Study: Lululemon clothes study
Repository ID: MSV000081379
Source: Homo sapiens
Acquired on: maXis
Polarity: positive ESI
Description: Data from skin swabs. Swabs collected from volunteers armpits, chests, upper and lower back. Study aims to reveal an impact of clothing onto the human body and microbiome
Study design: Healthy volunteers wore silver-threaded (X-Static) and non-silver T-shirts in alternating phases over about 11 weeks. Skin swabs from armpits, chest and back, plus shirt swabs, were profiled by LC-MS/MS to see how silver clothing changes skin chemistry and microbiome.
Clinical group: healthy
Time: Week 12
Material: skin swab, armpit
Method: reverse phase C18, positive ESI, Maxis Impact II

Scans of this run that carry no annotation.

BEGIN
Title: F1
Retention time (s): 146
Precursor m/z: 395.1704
M/Z|I (%)
167.0694|31
209.0369|36
209.0779|100
210.0814|30
215.0326|27
218.0892|26
225.1052|40
243.1481|30
261.0677|26
269.0335|28
271.1937|28
337.1682|31
377.1212|31
393.2045|84
END

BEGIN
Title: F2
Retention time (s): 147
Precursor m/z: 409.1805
M/Z|I (%)
110.0725|11
111.0420|11
157.0939|12
161.1029|13
178.0183|11
187.0959|12
205.1241|11
221.0579|11
268.0741|18
278.1642|28
279.0984|11
346.2238|12
356.2258|12
409.1833|100
END

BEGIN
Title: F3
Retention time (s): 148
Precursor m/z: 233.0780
M/Z|I (%)
99.0375|21
112.0918|15
140.1028|16
141.0899|25
171.1016|17
180.1158|21
186.0710|20
197.1348|22
198.1231|18
212.0790|16
217.1592|17
223.0881|25
231.0825|16
233.0797|100
END

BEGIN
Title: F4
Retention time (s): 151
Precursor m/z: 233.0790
M/Z|I (%)
101.0634|22
127.0360|21
133.0975|21
147.0875|23
155.0691|13
173.0610|21
176.0949|16
179.0698|14
194.0657|22
198.1176|17
199.1309|21
216.1384|18
217.1966|18
233.0805|100
END

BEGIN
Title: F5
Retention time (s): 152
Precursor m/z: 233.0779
M/Z|I (%)
107.0866|23
152.1073|22
163.1113|15
177.0898|17
184.0715|20
191.0286|20
197.1180|19
199.0996|21
203.0731|20
214.1257|25
214.1458|16
215.1088|17
219.9522|15
233.0780|100
END

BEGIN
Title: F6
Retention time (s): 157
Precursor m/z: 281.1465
M/Z|I (%)
129.0575|14
139.0325|9
139.0511|26
140.0529|16
151.1536|9
154.1158|9
159.0624|9
161.1008|8
177.0672|10
205.1247|10
245.1559|10
263.1782|10
265.1508|10
281.1494|100
END

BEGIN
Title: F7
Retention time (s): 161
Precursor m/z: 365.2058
M/Z|I (%)
85.0391|21
191.1109|16
202.1148|18
219.1552|18
231.0671|30
234.1228|63
255.0885|18
275.0741|15
280.1274|17
293.1751|15
347.2025|28
363.1945|18
363.2199|23
365.2068|100
END

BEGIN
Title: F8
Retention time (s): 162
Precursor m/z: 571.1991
M/Z|I (%)
131.0535|13
167.0669|12
181.0515|100
182.0516|14
199.0582|12
229.1058|12
241.0696|19
263.1505|11
319.1138|24
325.0938|12
325.1619|13
337.1134|15
343.1040|22
372.1335|13
END

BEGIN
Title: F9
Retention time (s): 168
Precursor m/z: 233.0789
M/Z|I (%)
111.0696|31
155.0657|26
157.1018|19
163.0708|18
173.0323|21
173.0850|22
173.1397|22
190.1353|25
197.1183|19
213.0926|22
215.1354|22
217.1078|75
225.0439|18
233.0780|100
END

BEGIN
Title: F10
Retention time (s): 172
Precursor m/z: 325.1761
M/Z|I (%)
86.0930|19
110.0727|26
121.0434|18
139.0513|34
167.0774|30
175.1183|20
181.0475|23
210.1058|21
235.0961|20
293.0903|21
307.1798|29
307.2481|23
323.1452|22
325.1775|100
END

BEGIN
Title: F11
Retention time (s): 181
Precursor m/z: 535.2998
M/Z|I (%)
181.0494|12
201.1221|10
210.1591|10
227.1661|13
267.1580|31
275.1290|12
291.1271|9
295.1606|10
309.0939|11
309.1444|100
310.1495|17
319.1027|9
406.1299|9
533.1572|11
END

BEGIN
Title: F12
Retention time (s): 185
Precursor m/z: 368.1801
M/Z|I (%)
95.0489|10
101.0577|11
133.0670|10
137.0966|16
151.1112|11
163.0267|10
209.1524|17
218.1311|45
236.1366|100
236.2016|11
237.1356|19
349.1469|19
349.1951|12
368.1821|18
END
